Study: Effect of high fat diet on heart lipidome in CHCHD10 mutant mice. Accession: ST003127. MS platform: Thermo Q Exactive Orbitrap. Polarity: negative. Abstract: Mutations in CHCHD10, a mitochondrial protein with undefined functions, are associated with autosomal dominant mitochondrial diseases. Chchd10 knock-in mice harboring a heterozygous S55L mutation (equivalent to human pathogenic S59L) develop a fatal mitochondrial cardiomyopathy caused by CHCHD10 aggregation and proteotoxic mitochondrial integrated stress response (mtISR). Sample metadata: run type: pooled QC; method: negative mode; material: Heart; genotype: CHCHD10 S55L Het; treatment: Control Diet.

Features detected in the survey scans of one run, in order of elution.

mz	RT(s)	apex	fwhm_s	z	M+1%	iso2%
803.2820	396	1.5e5	6	-	-	-
699.2437	397	4.6e5	7	-	-	-
464.3135	397	2.6e5	7	-	-	-
694.2420	397	1.8e5	6	-	-	-
395.2561	397	1.6e5	10	-	-	-
698.2361	397	1.6e5	8	-	-	-
1121.6701	397	1.3e5	4	-	-	-
735.2948	398	6.4e5	8	1	32	-
729.2778	398	3.6e5	9	1	44	-
511.3036	398	1.8e5	5	-	-	-
697.2887	399	1.6e5	7	-	-	-
309.1704	399	1.0e5	8	-	-	-
1124.6259	399	2.1e5	5	1	51	-
751.2676	399	1.5e5	5	-	-	-
695.2437	399	1.0e5	4	-	-	-
402.3582	399	8.8e4	5	-	-	-
750.1249	399	8.6e4	6	-	-	-
719.2783	400	3.3e5	10	1	36	-
695.4278	400	1.6e5	7	-	-	-
797.2704	400	1.4e5	10	-	-	-
1146.6059	400	1.3e5	3	-	-	-
659.2751	400	1.3e5	2	-	-	-
257.1138	400	9.4e4	2	-	-	-
918.9889	400	9.3e4	4	-	-	-
795.2731	401	5.7e5	7	-	-	-
347.0394	401	1.1e5	18	-	-	-
248.9213	401	1.0e5	11	-	-	-
682.2544	401	9.7e4	4	-	-	-
752.2832	401	8.5e4	8	-	-	-
595.3183	402	8.3e5	9	1	33	4
625.3350	402	8.8e4	6	-	-	-
681.2956	402	6.7e5	7	1	39	-
671.2668	402	4.1e5	7	1	38	36
796.2757	402	2.7e5	7	-	-	-
1095.5914	402	2.1e5	6	1	60	17
580.3610	402	1.0e5	8	-	-	-
625.0584	402	9.3e4	4	-	-	-
1566.9606	402	8.9e4	20	-	-	-
700.2933	403	2.0e5	4	-	-	-
609.2769	403	1.1e5	8	-	-	-
537.3195	404	1.2e5	6	1	54	-
1166.9893	404	1.1e5	23	-	-	-
694.9934	404	1.0e5	46	-	-	-
550.3508	405	4.0e5	7	1	31	-
365.2361	405	2.4e5	7	1	18	-
504.3091	406	3.1e5	10	-	-	-
594.3393	407	1.5e5	7	1	36	-
544.3171	407	1.1e5	7	-	-	-
606.3177	407	8.6e4	4	-	-	-
689.3217	407	2.0e5	8	1	70	20
571.3360	407	1.7e5	7	1	29	-
494.3250	408	1.1e5	7	-	-	-
505.3129	408	9.2e4	9	-	-	-
620.3568	412	9.7e4	10	-	-	-
580.3613	412	2.3e5	7	-	-	-
918.9891	413	1.3e5	5	1	28	-
896.5567	413	1.1e5	5	-	-	-
640.2457	413	9.7e4	7	-	-	-
521.2607	414	4.8e5	8	-	-	-
579.2912	414	1.0e5	8	1	41	-
552.3666	414	5.8e5	7	1	34	7
536.2079	414	1.9e5	7	-	-	-
494.2417	414	1.8e5	8	-	-	-
634.2279	414	1.1e5	8	-	-	-
588.2318	414	9.8e4	8	-	-	-
873.5735	415	2.9e5	5	1	56	13
534.2604	415	2.3e5	7	1	26	-
895.5557	415	2.0e5	6	-	-	-
566.2407	415	1.9e5	7	1	35	-
520.2442	415	1.5e5	7	-	-	-
581.3652	415	9.2e4	6	-	-	-
522.2642	415	1.4e5	6	-	-	-
589.2496	415	1.1e5	7	1	23	-
572.2578	416	3.6e5	8	1	28	-
556.2415	416	1.8e5	6	1	27	-
694.4295	416	1.6e5	9	1	50	-
346.0554	416	9.1e4	49	-	-	-
956.1195	416	8.5e4	5	-	-	-
648.3528	418	1.1e5	11	1	37	24
283.2640	419	1.8e5	7	-	-	-
472.3639	419	1.7e5	6	-	-	-
647.3497	420	2.7e5	10	-	-	-
409.2624	420	1.3e5	6	1	29	-
534.2808	423	1.7e5	7	-	-	-
560.2763	423	1.2e5	8	1	38	-
546.2603	423	1.0e5	7	-	-	-
599.2780	423	8.1e4	8	-	-	-
530.2859	424	7.2e5	8	1	23	6
547.2768	424	2.8e5	8	1	32	-
562.2239	424	1.1e5	8	1	39	27
592.2572	424	1.0e5	8	1	37	-
582.2584	424	9.0e4	9	-	-	-
438.2991	424	4.0e5	8	-	-	-
520.2577	424	1.1e5	7	-	-	-
925.6055	424	1.0e5	5	-	-	-
498.3796	425	1.8e5	7	1	33	-
598.2734	425	2.1e5	8	-	-	-
439.3023	425	1.2e5	7	-	-	-
309.2796	426	2.1e5	9	-	-	-
473.3091	426	1.7e5	34	-	-	-
492.3093	428	1.3e5	9	-	-	-
636.3493	430	4.3e5	9	-	-	-
271.2277	430	3.3e5	8	-	-	-
636.3873	430	8.8e4	7	1	36	-
585.3514	431	2.6e5	9	1	35	-
508.3402	431	1.3e5	9	-	-	-
620.3339	431	1.1e5	9	-	-	-
558.3329	432	1.7e5	9	1	35	-
704.3367	432	1.3e5	9	1	34	-
465.3183	432	8.8e4	7	-	-	-
523.2974	433	1.4e5	7	-	-	-
637.3528	433	1.3e5	8	-	-	-
464.3149	433	3.0e5	7	-	-	-
550.3164	434	2.7e5	7	1	27	-
613.3355	435	2.3e5	8	1	34	9
437.2674	435	1.1e5	10	-	-	-
594.3777	435	2.3e5	8	1	38	-
371.2913	439	1.0e5	8	1	25	-
626.3477	440	1.4e5	9	-	-	-
721.3277	444	1.4e5	4	-	-	-
772.3226	444	1.2e5	4	-	-	-
626.3194	445	3.6e5	4	1	57	-
576.3320	445	2.5e5	6	-	-	-
766.3071	445	2.2e5	5	-	-	-
750.3254	445	1.2e5	4	-	-	-
694.3066	445	1.0e5	4	-	-	-
669.3141	445	9.2e4	3	-	-	-
254.0644	445	8.3e4	44	-	-	-
709.4405	446	5.7e5	13	-	-	-
1109.7181	446	4.2e5	12	-	-	-
549.3129	446	2.5e5	6	-	-	-
450.2987	446	1.3e5	6	-	-	-
654.3425	446	1.2e5	4	-	-	-
620.3333	447	1.0e6	14	1	42	-
1081.6955	447	8.0e5	9	1	69	-
608.3557	447	4.7e5	6	-	-	-
513.3363	447	3.0e5	4	-	-	-
683.3424	447	2.7e5	14	-	-	-
1144.6957	447	2.6e5	11	-	-	-
699.3236	447	2.2e5	8	-	-	-
717.2942	447	1.4e5	5	-	-	-
1232.8018	447	1.2e5	12	-	-	-
1227.6977	448	4.2e5	12	1	49	-
586.3550	448	8.1e5	15	1	25	-
713.2842	448	2.3e5	14	-	-	-
471.3798	448	1.2e5	7	-	-	-
1176.6974	449	4.5e5	12	1	66	-
1143.6937	449	4.4e5	9	-	-	-
612.3879	449	3.3e5	8	-	-	-
271.0455	449	2.7e5	9	-	-	-
568.7140	449	2.5e5	5	-	-	-
612.3507	450	7.9e5	8	1	44	-
682.3391	450	5.7e5	14	-	-	-
1083.6959	450	2.8e5	10	-	-	-
1110.7204	450	1.6e5	12	-	-	-
1161.7177	450	5.0e5	9	-	-	-
568.0082	450	2.8e5	9	-	-	-
283.2636	450	1.6e5	9	-	-	-
1004.6749	450	1.4e5	10	-	-	-
652.3229	451	6.0e5	14	-	-	-
691.9991	451	2.8e5	3	-	-	-
1221.6812	451	2.6e5	7	1	76	-
1366.9744	451	2.3e5	8	-	-	-
485.3367	451	1.0e5	7	-	-	-
716.2918	451	3.1e5	14	-	-	-
1228.6998	451	2.5e5	3	-	-	-
1108.7142	452	7.5e5	11	-	-	-
568.3984	452	5.4e5	4	-	-	-
1175.6850	452	2.9e5	8	-	-	-
710.4439	452	2.6e5	7	-	-	-
572.3724	452	2.4e5	7	-	-	-
705.3399	452	2.3e5	12	-	-	-
714.2914	452	2.2e5	9	-	-	-
568.7234	452	2.2e5	9	-	-	-
611.3670	452	1.9e5	3	-	-	-
587.3569	452	2.3e5	7	-	-	-
473.3090	452	1.2e5	12	-	-	-
1465.9666	453	4.6e5	25	-	-	-
688.3200	453	2.2e5	8	-	-	-
478.2929	453	1.6e5	3	-	-	-
271.2275	453	4.0e5	6	-	-	-
1003.6718	453	3.0e5	10	-	-	-
540.3302	453	1.7e5	5	-	-	-
1117.7394	454	2.4e5	6	1	55	-
777.4277	454	1.7e5	7	-	-	-
465.2982	454	8.8e4	5	-	-	-
698.3192	455	6.0e5	14	-	-	-
647.3488	455	3.2e5	7	1	41	-
506.3240	455	2.2e5	5	-	-	-
1149.6845	455	2.0e5	3	-	-	-
750.3270	455	1.3e5	5	-	-	-
622.3370	455	1.3e5	2	-	-	-
1166.6720	455	1.0e5	5	-	-	-
704.3360	456	7.7e5	9	-	-	-
653.3403	456	4.0e5	11	1	37	-
720.3101	456	3.1e5	8	-	-	-
694.3071	456	1.3e5	6	1	49	-
718.2890	456	1.3e5	5	-	-	-
254.0642	456	1.3e5	14	-	-	-
684.3437	456	1.0e5	3	-	-	-
